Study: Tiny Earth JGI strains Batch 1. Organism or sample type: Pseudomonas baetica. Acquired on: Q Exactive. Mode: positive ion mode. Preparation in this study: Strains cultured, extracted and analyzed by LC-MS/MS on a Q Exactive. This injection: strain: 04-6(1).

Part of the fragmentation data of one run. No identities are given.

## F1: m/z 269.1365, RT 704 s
strong (>30%): 269.137 223.087
medium (5-30%): 251.082 255.077 227.082 183.100
weak (<5%): 104.993 185.071 211.875 255.099 84.980 105.926 83.086 70.961 83.054

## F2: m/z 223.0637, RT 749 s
strong (>30%): 98.976 223.064 116.986
medium (5-30%): 177.008 209.012 134.997 207.033 73.047 195.018 91.058

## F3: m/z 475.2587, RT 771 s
strong (>30%): 287.117 305.128 98.976 227.096 245.107 116.986
medium (5-30%): 203.096 134.997 185.085 269.106 263.117 177.007 387.152 313.206 56.966 373.227 70.066
weak (<5%): 209.086

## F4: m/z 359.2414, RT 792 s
strong (>30%): 359.241 240.233
medium (5-30%): 317.082 70.066
weak (<5%): 335.091 308.274 257.294 297.124 91.047 276.022 176.041 284.318 240.755 73.909 95.032 70.999 55.930

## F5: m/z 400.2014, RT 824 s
strong (>30%): 316.180 206.071 334.190
medium (5-30%): 224.081 358.191 188.060 376.202
weak (<5%): 170.049 298.168 274.284 379.803 214.128 70.066

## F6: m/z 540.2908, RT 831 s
strong (>30%): 540.290 439.243
medium (5-30%): 156.027 478.290 421.231 349.247 278.210 131.082
weak (<5%): 494.963 493.092 370.009 281.263 399.105 59.891

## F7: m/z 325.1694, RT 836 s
strong (>30%): 98.976 217.075 116.986
medium (5-30%): 325.169 134.997 135.117 175.065 225.080 56.966 161.097
weak (<5%): 193.075 70.066 78.959 280.188 243.217 114.028 194.953 63.993

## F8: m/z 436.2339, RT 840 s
strong (>30%): 86.097 301.108 283.097
medium (5-30%): 256.228 284.223 411.217 265.087 242.070 229.086
weak (<5%): 259.097 119.086 436.234

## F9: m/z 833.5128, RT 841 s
strong (>30%): 86.097 256.227 284.222
weak (<5%): 574.451 610.983 764.399 784.927 265.310 238.216 168.117 92.988 217.202

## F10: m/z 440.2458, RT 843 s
strong (>30%): 119.086 440.246
medium (5-30%): 156.027
weak (<5%): 157.031 307.209

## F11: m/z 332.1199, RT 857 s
strong (>30%): 91.055 98.976 240.269 116.986 244.110 300.166 58.066
medium (5-30%): 134.997 317.092 79.992 131.159 293.757 126.972 99.979 56.000 57.920
weak (<5%): 53.016 50.922

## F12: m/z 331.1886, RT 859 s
strong (>30%): 98.976 331.189 116.986 299.163
medium (5-30%): 134.997
weak (<5%): 275.128 233.118 57.071 140.989 258.196

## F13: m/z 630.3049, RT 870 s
strong (>30%): 374.162 229.155 70.066
medium (5-30%): 307.083 261.077 402.156 279.089
weak (<5%): 143.024 209.905 382.782 150.900 271.302 123.025

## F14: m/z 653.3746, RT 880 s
strong (>30%): 653.374 439.243 540.291
medium (5-30%): 349.246 421.233 156.027 478.293 255.132 566.167 248.133 484.908 236.222 496.061 403.155 349.790 385.375 434.865 403.455

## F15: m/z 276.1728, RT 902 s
strong (>30%): 276.173 261.149
medium (5-30%): 155.174 121.872 236.127 68.971 165.146 129.918 76.954 175.850
weak (<5%): 64.041

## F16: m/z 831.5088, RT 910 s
strong (>30%): 86.097 256.228 284.223 482.288
medium (5-30%): 595.372 500.296 399.250 330.166
weak (<5%): 189.087 613.382 238.218 229.119 171.077 153.128

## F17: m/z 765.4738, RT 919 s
strong (>30%): 765.475 367.232 323.206
medium (5-30%): 266.185 349.246
weak (<5%): 421.232 494.285 465.235 411.920 289.994 358.226 240.079 314.022 619.340 163.917 128.876 349.222 258.233

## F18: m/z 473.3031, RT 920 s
strong (>30%): 268.264 206.046 473.304
medium (5-30%): 335.304
weak (<5%): 209.252 427.338 296.988 313.323

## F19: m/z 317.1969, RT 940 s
strong (>30%): 317.197 235.118
medium (5-30%): 185.030 169.035 299.186 167.019 251.113 153.040 151.024
weak (<5%): 171.014 217.108 233.103 237.097 135.029 303.181

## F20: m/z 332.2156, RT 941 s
strong (>30%): 318.199 91.055
medium (5-30%): 236.120 240.269 235.118 58.066 300.188 185.030 169.035 167.019 186.029 170.034 153.040 252.114 151.024 168.018
weak (<5%): 317.197 154.039

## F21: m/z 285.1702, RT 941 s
strong (>30%): 171.014 153.004 237.098
medium (5-30%): 155.019 221.103 137.009 219.087

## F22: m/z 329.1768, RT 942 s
strong (>30%): 329.178 181.016 197.011
medium (5-30%): 247.099 81.071 199.027 263.095
weak (<5%): 229.088 237.079 315.071 326.880 219.211 185.902 107.911 65.958 121.102 155.863 74.885

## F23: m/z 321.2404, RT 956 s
strong (>30%): 321.242
medium (5-30%): 237.134 185.030 169.035 167.019
weak (<5%): 153.040 303.217 138.123 151.025 138.062

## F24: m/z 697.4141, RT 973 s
strong (>30%): 86.097 697.414 256.227
medium (5-30%): 87.100 284.222
weak (<5%): 639.408 644.036 301.011 218.912 489.788

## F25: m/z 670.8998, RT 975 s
strong (>30%): 86.097
medium (5-30%): 256.228 72.082 60.045 284.223
weak (<5%): 312.156 284.161 87.100 482.286

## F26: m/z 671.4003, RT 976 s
strong (>30%): 86.097
medium (5-30%): 256.228 72.082 87.100 284.223
weak (<5%): 257.231

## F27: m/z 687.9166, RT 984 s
strong (>30%): 86.097
medium (5-30%): 256.228 284.223 87.100 257.231 247.129
weak (<5%): 173.129 285.226 201.124

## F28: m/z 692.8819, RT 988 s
strong (>30%): 86.097 692.882
medium (5-30%): 256.228
weak (<5%): 201.124 284.222 438.419 379.865 348.111

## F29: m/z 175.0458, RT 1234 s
strong (>30%): 119.019
medium (5-30%): 137.030 101.009 161.030
weak (<5%): 133.035 98.976

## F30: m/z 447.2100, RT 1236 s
strong (>30%): 387.152 405.163
medium (5-30%): 369.141 274.976 351.128
weak (<5%): 423.173 419.178 292.987 401.168

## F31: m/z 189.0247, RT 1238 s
strong (>30%): 98.976 116.986
medium (5-30%): 134.997 175.009 56.966
weak (<5%): 175.046 146.974

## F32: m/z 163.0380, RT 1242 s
strong (>30%): 98.976 116.986
medium (5-30%): 134.997
weak (<5%): 56.966

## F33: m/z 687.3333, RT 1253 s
strong (>30%): 86.097 70.066
medium (5-30%): 229.155 256.228 217.083 284.223 212.104 87.100
weak (<5%): 185.093 167.082

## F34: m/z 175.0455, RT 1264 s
strong (>30%): 119.019 132.959 150.969
medium (5-30%): 101.009 137.030 146.975 161.030 124.939 161.010 98.976 160.991 128.964 116.986 90.948
weak (<5%): 161.041 133.035 160.960 114.955

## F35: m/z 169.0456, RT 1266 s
strong (>30%): 155.030
medium (5-30%): 137.019 104.964 70.066
weak (<5%): 122.942 136.954 144.998 154.965 136.990

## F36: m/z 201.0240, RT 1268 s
strong (>30%): 144.998 187.009
medium (5-30%): 168.998 130.982
weak (<5%): 159.013

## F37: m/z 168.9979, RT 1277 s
strong (>30%): 155.030
medium (5-30%): 137.019 70.066 144.998 104.964 136.954 154.965 100.972
weak (<5%): 98.976 130.982 150.969 106.944 116.986 136.990 141.103 122.942 132.959

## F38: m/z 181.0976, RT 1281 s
strong (>30%): 98.976 116.986
medium (5-30%): 134.997 181.098
weak (<5%): 149.013 131.002 163.018

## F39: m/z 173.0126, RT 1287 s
strong (>30%): 159.014 130.982
medium (5-30%): 144.998 98.976 116.967 116.986 156.998 122.942 154.982 112.991 149.013
weak (<5%): 134.997

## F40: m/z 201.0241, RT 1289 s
strong (>30%): 144.998 187.009
medium (5-30%): 168.998 130.982

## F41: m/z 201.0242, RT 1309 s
strong (>30%): 144.998 187.009
medium (5-30%): 168.998 130.982
weak (<5%): 86.097

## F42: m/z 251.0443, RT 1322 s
strong (>30%): 98.976 177.008 116.987 110.072
medium (5-30%): 195.019 166.061 223.156 134.997 206.130 236.948 201.196 240.739

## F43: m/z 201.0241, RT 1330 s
strong (>30%): 144.998 187.009
medium (5-30%): 168.998 130.982
weak (<5%): 126.987

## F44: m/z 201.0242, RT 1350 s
strong (>30%): 144.998 187.009
medium (5-30%): 168.998 130.982

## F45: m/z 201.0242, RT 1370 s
strong (>30%): 187.009 144.998
medium (5-30%): 168.998 130.982

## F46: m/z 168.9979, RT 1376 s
strong (>30%): 155.030 70.066 144.998
medium (5-30%): 150.969 132.959 137.019 100.972 100.980 98.976 141.102 154.965 116.986 118.991 104.964
weak (<5%): 118.983 134.997 107.086 130.983
